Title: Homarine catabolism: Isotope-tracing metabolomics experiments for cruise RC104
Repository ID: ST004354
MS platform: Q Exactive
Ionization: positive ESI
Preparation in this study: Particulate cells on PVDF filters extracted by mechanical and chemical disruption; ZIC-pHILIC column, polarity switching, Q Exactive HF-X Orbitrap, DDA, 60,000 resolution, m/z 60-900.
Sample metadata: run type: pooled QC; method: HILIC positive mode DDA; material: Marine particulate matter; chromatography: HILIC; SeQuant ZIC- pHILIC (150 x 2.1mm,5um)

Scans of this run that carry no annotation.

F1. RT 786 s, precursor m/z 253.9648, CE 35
data = [
    (212.9384,84),
    (230.9489,100),
    (248.9471,24),
    (248.9603,4),
    (253.9661,14)
]

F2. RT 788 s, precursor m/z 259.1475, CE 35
data = [
    (84.0815,20),
    (106.1263,10),
    (111.0220,10),
    (128.0601,11),
    (133.1011,12),
    (151.0521,9),
    (205.8224,13),
    (209.9680,15),
    (212.9622,17),
    (212.9765,100),
    (217.1587,19),
    (235.9924,62)
]

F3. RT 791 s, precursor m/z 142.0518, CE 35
data = [
    (63.9532,20),
    (96.0529,59),
    (118.9675,23),
    (119.0364,23),
    (126.8310,21),
    (136.9963,100),
    (137.0019,47)
]

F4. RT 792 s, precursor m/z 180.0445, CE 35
data = [
    (56.9656,84),
    (67.0835,4),
    (70.9332,3),
    (75.8923,3),
    (97.9919,36),
    (116.0023,78),
    (134.0127,100),
    (134.9993,10),
    (152.0232,19),
    (153.0097,13),
    (156.9812,4),
    (157.0286,12),
    (158.0150,4),
    (174.9845,4),
    (174.9919,14),
    (176.0257,4)
]

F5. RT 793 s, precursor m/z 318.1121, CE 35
data = [
    (58.9365,4),
    (64.0244,3),
    (73.9704,3),
    (192.0887,5),
    (201.0070,8),
    (206.9340,4),
    (219.0183,7),
    (224.9447,7),
    (230.0334,13),
    (232.2262,4),
    (248.0437,36),
    (254.0336,20),
    (268.0492,9),
    (270.0653,20),
    (272.0440,12),
    (272.0804,16),
    (286.0593,5),
    (288.0750,12),
    (290.0906,70),
    (292.8339,4),
    (292.9235,6),
    (295.0960,63),
    (305.7005,4),
    (313.1066,100),
    (318.1125,11)
]

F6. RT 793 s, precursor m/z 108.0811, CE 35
data = [
    (53.0700,1),
    (66.9149,2),
    (70.0009,2),
    (74.0425,2),
    (74.8878,1),
    (83.9458,2),
    (108.0813,100)
]

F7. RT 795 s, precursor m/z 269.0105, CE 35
data = [
    (64.0305,17),
    (82.0459,14),
    (103.9708,18),
    (128.9537,100),
    (134.9992,45),
    (153.0096,35),
    (158.0151,53),
    (176.0256,78),
    (181.0311,20),
    (192.8793,16),
    (199.0418,35),
    (240.0858,15)
]

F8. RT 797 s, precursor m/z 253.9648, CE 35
data = [
    (212.9385,83),
    (215.1707,12),
    (215.1837,10),
    (230.9491,100),
    (248.9471,21),
    (253.9657,16)
]

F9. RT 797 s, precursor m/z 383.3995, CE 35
data = [
    (78.8994,20),
    (177.1136,21),
    (218.7518,100),
    (258.1231,21),
    (266.9576,33),
    (282.9356,44),
    (284.9327,33),
    (307.0530,20),
    (346.3611,21)
]

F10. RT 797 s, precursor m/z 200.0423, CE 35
data = [
    (58.9443,22),
    (73.9048,25),
    (74.9554,25),
    (76.9287,54),
    (90.0124,25),
    (132.9662,43),
    (136.0000,51),
    (150.9766,83),
    (152.9743,65),
    (153.9750,25),
    (154.0107,53),
    (159.0168,40),
    (168.9872,26),
    (176.9518,90),
    (176.9807,35),
    (177.0268,100)
]

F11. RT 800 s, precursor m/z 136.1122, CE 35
data = [
    (121.0890,2),
    (136.1123,100)
]

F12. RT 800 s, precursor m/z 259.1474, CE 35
data = [
    (105.0602,12),
    (106.9665,9),
    (209.9679,18),
    (212.9605,26),
    (212.9763,88),
    (216.2163,32),
    (216.2294,53),
    (217.1599,15),
    (219.1538,10),
    (235.9924,100)
]

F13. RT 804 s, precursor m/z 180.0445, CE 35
data = [
    (56.9656,78),
    (65.8997,3),
    (97.9919,28),
    (116.0023,64),
    (120.0810,4),
    (134.0126,100),
    (134.9992,8),
    (152.0231,25),
    (153.0098,14),
    (156.9811,8),
    (157.0289,12),
    (158.0152,6),
    (174.9441,4),
    (174.9852,6),
    (174.9920,21),
    (175.0393,3),
    (176.0258,6)
]

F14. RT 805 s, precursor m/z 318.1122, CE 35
data = [
    (63.9645,3),
    (70.0137,3),
    (102.0620,3),
    (127.9643,3),
    (162.1746,3),
    (192.0882,5),
    (201.0076,4),
    (202.0724,6),
    (204.1754,3),
    (206.9340,4),
    (218.0377,12),
    (218.0504,6),
    (219.0175,5),
    (220.0829,23),
    (230.0333,10),
    (248.0440,31),
    (254.0333,20),
    (268.0492,11),
    (270.0649,13),
    (272.0436,10),
    (272.0808,13),
    (283.9361,5),
    (288.0753,12),
    (290.0908,77),
    (292.9235,5),
    (294.9390,4),
    (295.0960,67),
    (313.1067,100),
    (318.1134,10)
]

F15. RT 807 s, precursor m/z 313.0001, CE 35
data = [
    (86.1046,11),
    (91.0548,100),
    (96.0621,9),
    (141.0996,9),
    (149.0237,24),
    (158.0149,22),
    (170.9923,10),
    (176.0257,28),
    (193.1344,15),
    (199.0414,10),
    (217.9343,48),
    (217.9806,10),
    (271.9302,19),
    (282.9350,10),
    (286.9064,80),
    (289.9416,21),
    (304.9174,76)
]

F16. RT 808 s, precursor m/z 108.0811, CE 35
data = [
    (77.9468,2),
    (104.9538,2),
    (108.0812,100)
]

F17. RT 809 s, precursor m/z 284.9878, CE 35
data = [
    (58.0881,13),
    (73.0671,14),
    (128.9539,46),
    (141.0957,14),
    (150.9767,16),
    (156.2020,14),
    (158.0009,15),
    (173.9927,17),
    (188.1266,16),
    (208.9691,15),
    (217.1741,100),
    (258.9475,16),
    (261.9792,41),
    (273.9149,14)
]

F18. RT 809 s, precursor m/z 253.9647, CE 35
data = [
    (212.9385,92),
    (230.9490,100),
    (248.9471,19),
    (253.9646,14)
]

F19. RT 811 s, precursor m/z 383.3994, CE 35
data = [
    (50.0267,42),
    (63.9996,39),
    (76.0425,46),
    (89.9297,40),
    (113.8499,38),
    (157.8540,44),
    (163.9329,43),
    (193.1338,57),
    (266.9577,100),
    (272.0777,52),
    (282.9353,63),
    (284.9322,52),
    (308.9112,51)
]

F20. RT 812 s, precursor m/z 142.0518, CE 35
data = [
    (50.0458,27),
    (78.9313,24),
    (96.0530,75),
    (104.9728,27),
    (136.9964,100),
    (137.0020,66)
]

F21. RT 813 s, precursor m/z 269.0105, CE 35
data = [
    (71.0438,15),
    (90.0811,15),
    (99.0301,14),
    (107.0829,14),
    (128.9536,100),
    (134.9991,34),
    (153.0098,49),
    (158.0151,44),
    (176.0255,91),
    (181.0316,17),
    (199.0418,23),
    (218.0347,36),
    (218.0481,60),
    (228.9157,27),
    (241.9374,15),
    (258.0265,20)
]

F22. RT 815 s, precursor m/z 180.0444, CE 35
data = [
    (56.9656,83),
    (97.9918,32),
    (116.0022,67),
    (134.0126,100),
    (134.9991,10),
    (139.0179,10),
    (152.0231,20),
    (153.0094,12),
    (156.9809,5),
    (157.0285,13),
    (174.9846,8),
    (174.9917,16),
    (176.0255,4)
]

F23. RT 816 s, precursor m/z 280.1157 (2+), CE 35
data = [
    (51.4690,2),
    (51.4934,2),
    (55.2916,2),
    (59.2582,2),
    (64.0896,2),
    (75.4948,2),
    (81.3564,2),
    (82.5046,2),
    (83.3810,2),
    (149.0230,3),
    (150.6286,2),
    (159.8503,2),
    (193.2994,2),
    (211.1088,2),
    (212.9386,26),
    (225.0875,3),
    (226.9488,2),
    (228.5960,3),
    (228.9160,10),
    (230.9491,28),
    (235.1004,3),
    (241.0996,6),
    (245.1120,4),
    (246.0922,4),
    (246.9266,6),
    (250.6100,7),
    (251.9817,10),
    (253.9315,9),
    (253.9648,3),
    (257.1133,6),
    (259.4374,3),
    (272.9065,4),
    (274.9374,4),
    (274.9599,4),
    (280.1160,100),
    (408.9582,2)
]

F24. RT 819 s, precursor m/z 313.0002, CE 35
data = [
    (69.0590,9),
    (71.9757,10),
    (90.8621,10),
    (91.0548,92),
    (113.1455,9),
    (149.0236,26),
    (153.0098,16),
    (158.0155,16),
    (176.0261,16),
    (193.1340,11),
    (204.9014,10),
    (217.0691,68),
    (222.9114,14),
    (271.9308,18),
    (282.9352,11),
    (284.9323,11),
    (286.9066,100),
    (289.9416,43),
    (301.2692,10),
    (304.9168,94),
    (307.9379,17)
]

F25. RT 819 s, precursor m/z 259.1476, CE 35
data = [
    (52.9023,10),
    (57.0707,13),
    (64.0546,12),
    (111.1010,13),
    (112.9888,11),
    (119.8978,13),
    (120.9115,11),
    (133.1011,14),
    (209.9678,22),
    (212.9613,27),
    (212.9767,100),
    (212.9874,21),
    (215.9919,66),
    (216.0050,37),
    (217.1592,19),
    (235.9603,17),
    (235.9924,73),
    (236.0045,18)
]

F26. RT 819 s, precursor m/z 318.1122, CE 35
data = [
    (79.0273,4),
    (201.0068,5),
    (205.9893,4),
    (206.9337,4),
    (219.0170,10),
    (224.9443,4),
    (230.0334,12),
    (248.0442,49),
    (254.0336,25),
    (268.0482,7),
    (270.0646,20),
    (272.0434,14),
    (272.0802,14),
    (274.2517,4),
    (286.0593,7),
    (288.0752,12),
    (290.0907,70),
    (292.9228,8),
    (294.9358,4),
    (295.0961,66),
    (313.1067,100),
    (318.1116,13)
]

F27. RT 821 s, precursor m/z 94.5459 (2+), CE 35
data = [
    (62.0246,4),
    (71.0298,100),
    (71.5300,23),
    (72.0286,23),
    (80.0351,23),
    (80.5353,6),
    (81.0338,5),
    (82.5377,20),
    (83.0383,4),
    (83.5364,5),
    (91.5428,3),
    (100.0248,4)
]

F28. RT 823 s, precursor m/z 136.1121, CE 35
data = [
    (121.0888,2),
    (136.1122,100)
]

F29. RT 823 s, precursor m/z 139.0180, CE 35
data = [
    (56.9656,100),
    (97.9920,14),
    (116.0024,12),
    (120.9016,6),
    (128.0833,7),
    (134.0123,11)
]

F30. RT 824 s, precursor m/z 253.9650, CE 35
data = [
    (212.9385,88),
    (230.9490,100),
    (248.9467,15),
    (253.9646,15)
]

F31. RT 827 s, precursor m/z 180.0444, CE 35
data = [
    (56.9656,70),
    (67.0584,4),
    (97.9919,35),
    (116.0022,68),
    (134.0127,100),
    (134.9993,9),
    (138.0554,3),
    (139.0179,6),
    (152.0232,26),
    (153.0099,11),
    (156.9811,10),
    (157.0287,10),
    (158.0149,4),
    (174.9846,6),
    (174.9921,14),
    (176.0257,4)
]

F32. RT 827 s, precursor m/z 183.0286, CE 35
data = [
    (110.0717,11),
    (135.9921,6),
    (136.0000,4),
    (136.9965,71),
    (153.0093,4),
    (154.0105,4),
    (155.0069,100),
    (160.0123,31),
    (166.1338,6),
    (178.0229,53),
    (183.0285,3)
]

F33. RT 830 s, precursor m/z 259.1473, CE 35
data = [
    (57.0707,12),
    (87.0717,13),
    (122.9361,11),
    (161.0966,12),
    (190.1796,13),
    (194.9507,12),
    (209.9682,17),
    (212.9611,45),
    (212.9760,100),
    (217.1591,22),
    (230.9322,14),
    (230.9874,12),
    (231.1736,14),
    (235.9924,79),
    (236.0051,24)
]

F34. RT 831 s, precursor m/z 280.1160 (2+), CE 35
data = [
    (61.5947,4),
    (61.9936,3),
    (72.4271,3),
    (82.4109,3),
    (103.3019,3),
    (113.8967,3),
    (149.0233,4),
    (150.0263,4),
    (197.9137,3),
    (209.0922,4),
    (212.9383,38),
    (226.9518,4),
    (226.9637,4),
    (228.9159,18),
    (230.9490,40),
    (241.1001,6),
    (246.9265,9),
    (251.9809,13),
    (253.9319,16),
    (253.9648,7),
    (257.1128,4),
    (272.9054,7),
    (274.9388,5),
    (274.9606,6),
    (280.1160,100),
    (290.9162,3),
    (302.8274,3),
    (381.4040,4),
    (383.3413,3),
    (401.5706,3),
    (418.3925,3),
    (436.1816,3),
    (465.3206,3),
    (466.4907,3),
    (500.6954,3),
    (527.7072,3)
]

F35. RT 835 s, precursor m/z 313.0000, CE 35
data = [
    (77.8927,8),
    (91.0548,100),
    (105.0678,11),
    (120.1546,11),
    (126.8939,8),
    (149.0236,35),
    (158.0148,16),
    (176.0258,23),
    (193.1340,13),
    (205.9369,10),
    (215.8343,93),
    (263.9159,10),
    (268.8957,9),
    (271.9308,20),
    (286.9067,89),
    (289.9402,35),
    (301.9984,21),
    (304.9171,91)
]

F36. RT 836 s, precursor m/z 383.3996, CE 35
data = [
    (134.1243,28),
    (164.0480,25),
    (193.1341,60),
    (217.1748,65),
    (217.1878,100),
    (248.9470,31),
    (266.9585,69),
    (267.9594,34),
    (274.0334,44),
    (282.9357,60),
    (285.3057,29),
    (290.9010,29),
    (301.9772,33),
    (372.7496,28)
]

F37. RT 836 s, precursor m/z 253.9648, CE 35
data = [
    (212.9384,87),
    (217.0076,13),
    (230.9489,100),
    (248.9471,16),
    (253.9649,15)
]

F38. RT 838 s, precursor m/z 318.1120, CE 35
data = [
    (57.0592,4),
    (201.0067,10),
    (206.9336,7),
    (215.7618,42),
    (215.7745,8),
    (216.9497,4),
    (219.0174,7),
    (224.9446,8),
    (230.0328,12),
    (248.0439,52),
    (248.1528,4),
    (254.0333,30),
    (270.0647,22),
    (270.2778,6),
    (272.0435,15),
    (272.0804,21),
    (286.0595,6),
    (288.0751,26),
    (290.0906,87),
    (291.9303,5),
    (292.9229,12),
    (294.9376,8),
    (295.0961,85),
    (313.1067,100),
    (318.1120,16)
]

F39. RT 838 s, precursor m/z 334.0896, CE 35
data = [
    (55.0115,3),
    (63.9628,3),
    (81.0705,4),
    (96.0601,3),
    (115.0788,3),
    (216.9848,6),
    (226.9671,5),
    (246.0115,4),
    (252.0365,4),
    (270.0482,7),
    (286.0421,12),
    (288.0575,100),
    (304.0522,7),
    (306.0685,76),
    (310.9160,7),
    (311.0738,7),
    (329.0845,12)
]

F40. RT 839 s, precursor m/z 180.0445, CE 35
data = [
    (56.9656,78),
    (76.9583,3),
    (79.1088,3),
    (89.9607,3),
    (97.9919,25),
    (116.0022,73),
    (134.0126,100),
    (134.9991,11),
    (152.0233,22),
    (153.0095,13),
    (156.9812,8),
    (157.0283,15),
    (158.0152,4),
    (174.9850,8),
    (174.9925,16),
    (176.0251,7)
]
